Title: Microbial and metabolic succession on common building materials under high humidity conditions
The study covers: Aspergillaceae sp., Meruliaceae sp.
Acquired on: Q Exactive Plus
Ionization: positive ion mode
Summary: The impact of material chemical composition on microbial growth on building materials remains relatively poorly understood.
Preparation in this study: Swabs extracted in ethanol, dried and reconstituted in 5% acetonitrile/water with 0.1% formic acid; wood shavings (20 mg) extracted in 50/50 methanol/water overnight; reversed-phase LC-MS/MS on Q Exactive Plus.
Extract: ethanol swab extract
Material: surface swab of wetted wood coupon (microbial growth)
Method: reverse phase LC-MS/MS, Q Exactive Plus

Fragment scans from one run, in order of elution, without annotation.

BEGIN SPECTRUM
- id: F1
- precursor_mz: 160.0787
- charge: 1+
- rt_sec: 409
113.9635[100],118.0316[30],97.9686[24],75.0260[20],92.0524[15],
72.9370[14],141.9584[11],133.0647[8],56.9424[7],127.9792[6],
136.0424[5],96.9608[4],55.9347[3],74.0420[3]
END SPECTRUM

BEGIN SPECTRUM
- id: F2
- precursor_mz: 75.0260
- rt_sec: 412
56.9650[100],75.0261[85],62.9897[30]
END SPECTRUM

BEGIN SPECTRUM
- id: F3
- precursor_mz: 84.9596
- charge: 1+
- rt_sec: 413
56.9648[100],67.0541[83],84.9593[40],67.0165[19],65.0384[17]
END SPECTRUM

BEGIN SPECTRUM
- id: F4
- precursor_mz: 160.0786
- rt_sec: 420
113.9635[100],118.0317[36],75.0260[26],97.9686[24],92.0525[19],
72.9370[15],141.9583[12],133.0646[10],56.9424[8],136.0422[6],
127.9792[6],74.0420[4]
END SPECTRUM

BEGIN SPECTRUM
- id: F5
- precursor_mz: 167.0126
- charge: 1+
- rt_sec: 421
84.9595[100],73.0646[14],105.9628[11],149.0234[8],142.9667[7],
126.9717[6],124.9561[6],108.9613[5],125.9861[4],59.0493[4],
149.0439[4],85.9453[4],111.0205[4],107.0852[3],113.9404[3],
121.1011[3]
END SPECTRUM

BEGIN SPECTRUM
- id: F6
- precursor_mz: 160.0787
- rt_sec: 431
113.9637[100],118.0318[45],75.0261[29],97.9688[25],92.0526[24],
72.9371[16],141.9586[11],56.9425[8],136.0425[8],133.0648[8],
127.9793[6],74.0420[5],55.9346[3],128.9507[3],96.9609[3]
END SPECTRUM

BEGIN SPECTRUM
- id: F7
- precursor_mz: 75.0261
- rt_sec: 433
75.0260[100],56.9650[74],62.9898[29]
END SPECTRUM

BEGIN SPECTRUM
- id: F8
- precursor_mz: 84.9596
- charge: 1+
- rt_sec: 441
56.9650[100],84.9594[79],67.0165[76],67.0542[75],75.9287[58],
57.0337[52]
END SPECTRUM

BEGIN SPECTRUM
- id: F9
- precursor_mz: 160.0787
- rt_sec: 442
113.9636[100],118.0318[52],75.0260[36],92.0525[28],97.9687[24],
72.9370[15],141.9585[12],133.0646[11],136.0424[9],56.9424[8],
74.0420[8],127.9792[6],128.9509[4],114.9662[3],55.9347[3]
END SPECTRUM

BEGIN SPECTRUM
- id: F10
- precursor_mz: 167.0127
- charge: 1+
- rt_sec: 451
84.9596[100],73.0647[12],105.9628[10],149.0233[7],124.9565[7],
126.9719[6],111.0204[5],125.9862[5],108.9615[4],149.0447[4],
59.0493[4],142.9671[4],107.0854[3]
END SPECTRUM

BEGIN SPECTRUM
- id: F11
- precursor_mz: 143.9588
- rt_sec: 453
84.9596[100],122.0192[11],103.9554[10],104.0085[9],97.1009[5],
55.0545[5],85.9452[4],83.0853[4],102.0129[4],121.9660[3],
126.9718[3]
END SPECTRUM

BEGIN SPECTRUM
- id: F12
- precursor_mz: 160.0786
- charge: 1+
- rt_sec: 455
113.9635[100],118.0317[52],75.0260[34],92.0525[27],97.9687[24],
72.9371[14],141.9586[12],136.0423[10],133.0646[9],56.9424[8],
74.0420[6],127.9791[6],128.9507[4],96.9608[4],55.9346[3]
END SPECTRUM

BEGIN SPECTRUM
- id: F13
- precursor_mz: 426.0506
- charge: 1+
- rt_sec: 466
246.9925[100],343.9969[84],223.9765[34],345.0005[6],237.9547[5],
247.9949[5],314.9882[5],107.0078[4],54.0089[4],75.9675[3]
END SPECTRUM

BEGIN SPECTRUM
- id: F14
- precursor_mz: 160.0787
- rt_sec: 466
113.9636[100],118.0318[62],75.0260[41],92.0525[32],97.9687[20],
72.9371[14],141.9585[12],133.0646[12],136.0424[10],74.0420[7],
56.9424[7],127.9793[6],93.0366[3]
END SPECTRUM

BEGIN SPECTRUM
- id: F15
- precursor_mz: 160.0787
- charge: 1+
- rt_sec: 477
113.9635[100],118.0317[72],75.0260[47],92.0525[36],97.9686[22],
72.9370[15],141.9584[13],136.0422[11],133.0646[10],74.0420[9],
56.9424[8],127.9792[6],55.9347[5],96.9608[4],93.0365[4],
128.9504[4],117.0706[3]
END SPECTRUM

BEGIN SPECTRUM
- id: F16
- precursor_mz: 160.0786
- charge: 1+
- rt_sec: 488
113.9636[100],118.0318[94],75.0260[57],92.0525[45],97.9688[24],
133.0647[16],72.9371[15],136.0423[14],74.0420[12],141.9586[11],
56.9425[9],127.9792[7],93.0365[5],117.0711[5],96.9608[5],
101.0597[4],117.9594[4],128.9507[3],76.0254[3],55.9345[3],
95.0856[3]
END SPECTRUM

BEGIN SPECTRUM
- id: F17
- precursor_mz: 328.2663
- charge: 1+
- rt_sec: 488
98.9841[100],75.0260[66],286.2190[12],246.8621[5],117.0727[5],
276.3112[4],93.0366[4]
END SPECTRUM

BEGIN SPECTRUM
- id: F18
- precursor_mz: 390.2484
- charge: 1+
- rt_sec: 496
149.0231[100],236.1490[98],372.2374[22],390.2475[8],144.1014[7],
237.1516[5],315.9659[4],296.2418[4],114.0910[4],72.9981[4]
END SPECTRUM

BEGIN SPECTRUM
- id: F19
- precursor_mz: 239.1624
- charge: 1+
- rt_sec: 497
105.0335[100],163.0754[70],59.0494[43],91.0543[5],119.0855[5],
95.0491[4],80.0635[4],56.9694[3],67.0544[3]
END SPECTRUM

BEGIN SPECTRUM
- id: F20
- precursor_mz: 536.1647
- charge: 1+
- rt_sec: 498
195.1015[100],281.0514[26],149.0447[17],299.0621[15],73.0469[5],
302.0942[4],196.1044[4],107.0489[4],264.2410[4],136.9321[4],
167.0690[3]
END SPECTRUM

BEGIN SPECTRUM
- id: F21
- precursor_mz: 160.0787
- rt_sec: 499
113.9636[100],118.0318[73],75.0260[51],92.0525[37],97.9688[27],
133.0646[17],72.9370[15],136.0426[12],141.9585[10],74.0420[9],
56.9425[8],127.9794[5],128.9508[4],55.9344[4],117.0709[3],
96.9607[3],101.0596[3],117.9595[3],93.0364[3]
END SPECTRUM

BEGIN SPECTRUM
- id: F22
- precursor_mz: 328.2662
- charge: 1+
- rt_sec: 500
98.9840[100],75.0260[74],286.2199[7],117.0730[7],218.8678[4],
283.1233[4],307.7277[3],93.0368[3],232.0497[3]
END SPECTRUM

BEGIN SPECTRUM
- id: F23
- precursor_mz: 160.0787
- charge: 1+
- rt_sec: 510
113.9635[100],118.0316[65],75.0260[42],92.0524[38],97.9686[23],
72.9370[17],133.0645[17],141.9584[11],136.0426[10],74.0420[9],
56.9424[8],55.9346[5],96.9608[5],127.9790[4],95.0854[4],
128.9508[3],117.9346[3],117.0709[3],90.9476[3],101.0595[3]
END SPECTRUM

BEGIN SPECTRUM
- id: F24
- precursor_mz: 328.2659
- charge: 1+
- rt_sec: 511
75.0260[100],98.9841[80],286.2208[15],117.0731[13],93.0367[11],
246.8630[4],145.9020[3]
END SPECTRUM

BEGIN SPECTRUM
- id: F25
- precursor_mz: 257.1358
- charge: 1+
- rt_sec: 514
257.1357[100],215.0363[14],163.0745[13],197.0256[10],137.0221[9],
113.9073[8],95.0854[7],105.0331[6],237.7830[6],102.9520[6],
79.8775[6],104.9491[6]
END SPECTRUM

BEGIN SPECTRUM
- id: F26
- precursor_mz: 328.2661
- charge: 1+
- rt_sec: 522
98.9841[100],75.0261[83],117.0727[19],246.8626[6],93.0366[4],
193.2325[3],89.9451[3],110.0357[3],89.0418[3]
END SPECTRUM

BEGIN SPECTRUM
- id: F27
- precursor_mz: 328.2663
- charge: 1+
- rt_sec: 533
98.9840[100],75.0260[77],286.2188[13],117.0725[7],93.0364[6],
246.8617[3],252.2980[3],228.9957[3]
END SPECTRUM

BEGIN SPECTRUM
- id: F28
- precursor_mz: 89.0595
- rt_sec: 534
72.0443[100],70.0649[76],61.0284[58],56.9648[57],72.0805[50],
89.0593[25]
END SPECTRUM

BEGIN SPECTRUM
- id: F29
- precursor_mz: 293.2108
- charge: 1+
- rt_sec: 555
157.0492[100],115.0386[22],129.0180[17],111.0078[4]
END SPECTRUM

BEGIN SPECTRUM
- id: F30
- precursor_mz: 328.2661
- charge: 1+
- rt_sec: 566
75.0261[100],98.9840[93],286.2199[15],241.0864[6],304.2299[5],
117.0727[5],160.9904[5],93.0369[4],146.1933[3],64.8838[3]
END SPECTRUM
